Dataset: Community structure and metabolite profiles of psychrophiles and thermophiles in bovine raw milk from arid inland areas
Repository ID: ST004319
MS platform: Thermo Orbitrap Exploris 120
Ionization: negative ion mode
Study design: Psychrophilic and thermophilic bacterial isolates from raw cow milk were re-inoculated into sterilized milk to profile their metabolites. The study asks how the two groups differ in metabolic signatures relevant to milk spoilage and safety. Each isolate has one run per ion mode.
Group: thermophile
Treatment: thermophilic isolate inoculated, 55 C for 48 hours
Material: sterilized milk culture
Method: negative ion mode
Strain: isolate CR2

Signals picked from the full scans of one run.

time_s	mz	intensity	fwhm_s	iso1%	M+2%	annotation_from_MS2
68	115.0404	4.3e5	2	6	-	C5H7O3-
69	241.0836	9.8e5	3	11	2
69	287.0892	9.7e5	3	13	2
70	277.0603	6.0e5	3	12	36
72	129.0561	8.1e5	3	6	-	C6H9O3-
73	292.1045	3.5e5	3	12	3
78	129.0561	1.4e6	3	7	1	C6H9O3-
79	116.9289	1.1e6	14	-	-
81	116.9289	1.1e6	2	-	-
82	116.9289	1.1e6	2	-	-
86	116.9289	1.1e6	6	0	-
93	116.9288	1.1e6	2	-	-
95	116.9289	1.1e6	2	-	-
101	116.9288	1.1e6	6	0	-
102	194.9063	4.1e6	115	-	-
102	272.8839	6.2e5	109	-	-
102	195.9062	6.9e5	114	-	-
103	116.9288	1.1e6	2	-	-
103	191.0566	3.4e5	49	10	2	C7H11O6-
104	198.0330	1.6e6	4	10	32	C9H9ClNO2-
110	116.9288	1.0e6	3	-	-
114	116.9288	9.8e5	3	-	-
117	116.9288	9.8e5	6	-	-
120	306.1202	3.8e5	5	14	2
126	116.9289	8.9e5	4	-	-
135	116.9288	8.4e5	6	-	-
141	116.9289	8.1e5	2	-	-
143	116.9289	7.9e5	5	-	-
145	116.9289	8.0e5	3	-	-
153	116.9289	7.5e5	4	-	-
157	116.9289	7.7e5	9	-	-
168	116.9289	7.3e5	20	-	-
184	174.9565	4.3e5	172	-	-	CH3O8S-
196	116.9289	6.2e5	5	-	-
217	563.1422	2.1e6	3	28	7	C26H27O14-
218	502.1578	7.6e5	3	25	6	C21H28NO13-
223	593.1533	3.2e5	5	29	8
227	343.2132	3.5e5	4	19	3
229	623.1635	6.4e5	3	31	8	C28H31O16-
230	116.9289	9.4e5	33	-	-
230	577.1580	3.7e5	2	29	7	C27H29O14-
233	607.1687	9.2e5	2	33	7
234	291.0187	3.9e5	2	9	4
235	431.0992	2.0e6	3	23	5
238	461.1101	1.7e6	2	24	5	C22H21O11-
238	116.9289	1.1e6	5	-	-
238	355.2245	5.0e5	3	18	3
243	116.9289	1.1e6	5	-	-
251	116.9289	1.4e6	7	-	-
253	327.2184	5.5e6	2	21	3	C18H31O5-
253	116.9289	1.5e6	10	-	-
253	242.1767	4.7e5	2	15	-	C13H24NO3-
256	409.0242	7.3e5	2	20	3
257	256.0986	3.1e5	2	16	-	C15H14NO3-
261	329.2341	1.4e6	2	19	3
265	285.2079	1.3e6	3	17	2
265	325.2029	5.1e5	5	19	2	C18H29O5-
266	327.2186	3.4e5	6	21	2	C18H31O5-
266	164.0357	8.6e5	2	10	-	C8H6NO3-
268	144.0459	5.9e5	3	-	-
268	287.0451	4.2e5	28	-	-
269	333.0507	4.8e5	28	18	-
271	116.9289	1.3e6	5	-	-
271	251.0965	4.0e5	2	12	7
273	138.0200	5.1e5	3	6	-
275	116.9289	1.5e6	3	-	-
275	329.2342	8.5e5	3	19	3
277	255.0670	3.2e5	3	-	-
283	116.9288	2.0e6	2	-	-
284	293.1765	6.5e6	2	19	2	C17H25O4-
284	393.1018	5.9e5	2	28	6
284	236.1059	4.5e5	2	14	-
284	329.1532	4.2e5	2	17	34
284	311.2235	3.5e5	2	19	3	C18H31O4-
284	255.0733	1.5e6	29	-	-
284	308.9931	4.0e5	25	-	-
288	307.1923	4.0e5	3	20	3
291	525.1415	6.2e5	2	32	7
291	287.2234	8.0e5	2	18	3
292	269.0462	5.2e5	2	17	-
294	525.1415	5.9e5	3	31	6
295	412.9672	7.0e5	3	9	-
295	329.0675	6.1e6	2	19	3
295	368.9772	3.9e5	2	6	-
296	116.9289	2.3e6	23	-	-
296	309.2079	1.6e6	3	21	2	C18H29O4-
296	100.9339	3.5e5	6	-	-
297	299.0568	2.6e6	2	17	2
297	531.0614	6.0e5	2	37	10
297	413.1250	4.9e6	2	25	4
297	476.1209	1.8e6	3	25	6
297	449.1018	1.4e6	2	26	32
300	443.1357	3.4e5	2	26	4
302	350.8975	4.3e5	2	14	46
302	348.9005	3.5e5	2	15	-
303	100.9340	3.1e5	5	-	-
305	285.1173	3.5e5	2	15	5
306	311.2236	5.3e5	3	19	-
307	100.9339	3.5e5	4	-	-
309	239.1294	7.3e5	3	14	-	C13H19O4-
312	567.1523	4.2e5	3	33	9
317	540.3320	2.3e6	25	-	-
317	577.2703	1.4e6	2	32	8
317	309.2078	1.0e6	3	21	2
318	541.3354	6.5e5	24	-	-
320	265.1484	5.8e6	2	13	5
320	297.1536	1.6e6	3	17	4
320	667.2881	3.6e5	2	48	30
320	338.1981	3.5e5	2	19	-
321	221.1219	5.0e5	2	13	-
322	116.9289	2.0e6	14	-	-
322	311.2235	7.2e5	4	23	-	C18H31O4-
322	441.1928	6.0e5	83	27	-	C25H29O7-
322	116.9288	2.0e6	8	-	-
323	505.2583	4.5e5	2	28	-	LPG 18:3, C24H43O9P [M-H]-
325	293.2128	3.4e5	4	20	-	C18H29O3-
325	397.0581	3.1e5	36	-	-
326	507.2622	6.5e5	2	33	7
326	313.2391	3.6e5	3	21	-	C18H33O4-
326	553.2682	3.5e5	3	39	-
328	240.0592	4.1e5	3	10	-
328	241.0569	3.4e5	3	-	-
329	239.0602	3.1e6	3	-	-
329	223.0288	1.1e6	3	-	-
329	395.0613	6.4e5	36	-	-
329	422.0804	3.5e5	37	-	-
331	313.0724	1.5e6	2	21	3	C17H13O6-
331	253.0511	6.2e5	2	17	-
331	116.9288	1.8e6	4	-	-
331	311.1693	5.5e6	3	19	4
332	425.1978	6.2e6	11	28	5	C25H29O6-
333	351.2215	1.0e6	2	22	-
334	283.0618	3.7e5	3	19	7
334	309.1748	4.3e6	2	15	2
334	447.0844	3.8e5	3	16	-
334	711.3144	3.7e5	2	54	-
336	555.2858	4.0e5	2	29	8
336	597.1784	4.4e5	2	37	12
337	269.2128	4.5e5	6	21	-
338	459.2527	8.9e5	2	24	5
338	566.3479	5.8e5	16	35	-	LPC 18:1, C26H52NO7P [M+HCOO]-
339	481.2583	3.1e5	2	28	-	LPG 16:1, C22H43O9P [M-H]-
340	555.2858	5.9e5	2	25	-
341	353.2008	3.4e6	2	17	4
342	293.2128	3.1e6	3	19	2	FA 18:3;O, C18H30O3 [M-H]-
342	407.1875	8.8e5	20	-	-
342	313.2392	5.0e5	3	18	-	C18H33O4-
342	511.0970	6.2e5	3	13	-
342	721.3673	3.7e5	3	36	9
342	283.0617	3.2e5	3	19	-
343	325.1849	6.8e6	3	20	4
343	727.3245	3.5e5	3	53	28
343	315.0881	5.0e5	2	18	-	C17H15O6-
344	405.1714	1.5e6	15	28	-
344	483.2738	9.2e5	2	27	5	LPG 16:0, C22H45O9P [M-H]-
344	695.3192	4.8e5	2	41	26
345	293.1798	3.4e6	2	15	4	C14H29O4S-
346	397.2271	2.0e6	2	21	5
347	116.9289	1.9e6	14	-	-
347	421.2276	3.9e5	2	25	-	C20H37O7S-
347	341.3065	8.1e5	13	24	-	C21H41O3-
348	420.2511	2.6e6	3	25	4
348	116.9288	2.0e6	4	-	-
348	374.2454	9.6e5	3	24	-
348	575.1101	5.0e5	3	19	-
348	267.1971	4.9e5	3	18	-
348	721.3667	4.5e5	3	40	11
348	437.2411	4.5e5	3	28	-
348	492.1817	4.5e5	3	35	9
348	410.2224	3.8e5	2	23	45
348	441.2532	1.1e6	2	23	-
351	485.2831	6.8e6	2	30	6
351	459.2033	1.4e6	2	30	5
351	295.2284	1.1e6	3	22	-	C18H31O3-
351	887.4225	6.9e5	2	60	29
352	461.2682	7.0e5	2	28	6	C23H42O7P-
352	201.0409	3.9e5	84	-	-	C8H9O6-
352	529.3062	3.2e5	2	28	-
353	639.1226	3.8e5	3	22	-
353	515.0861	9.5e5	38	-	-
355	339.2004	5.8e6	3	22	4
356	371.0666	4.3e5	3	31	21
358	291.1973	4.9e5	3	18	-
358	337.2062	2.3e6	2	18	3
359	295.2286	4.1e5	4	21	-
359	299.0930	3.5e5	2	25	-	C17H15O5-
359	116.9289	1.8e6	17	-	-
359	100.9339	1.4e6	36	-	-
359	517.0834	4.8e5	38	-	-
359	491.2675	3.9e6	3	32	6
359	437.1084	3.8e6	48	31	47
359	537.2734	1.9e6	3	31	6
359	527.2445	1.3e6	3	29	32
359	465.1284	8.5e5	39	-	-
359	639.1229	3.5e5	4	22	-
359	542.1051	3.3e5	18	-	-
360	100.9340	1.2e6	4	-	-
360	271.2285	9.0e5	10	-	-	C16H31O3-
360	466.1246	4.4e5	39	25	-
360	516.0869	4.2e5	29	-	-
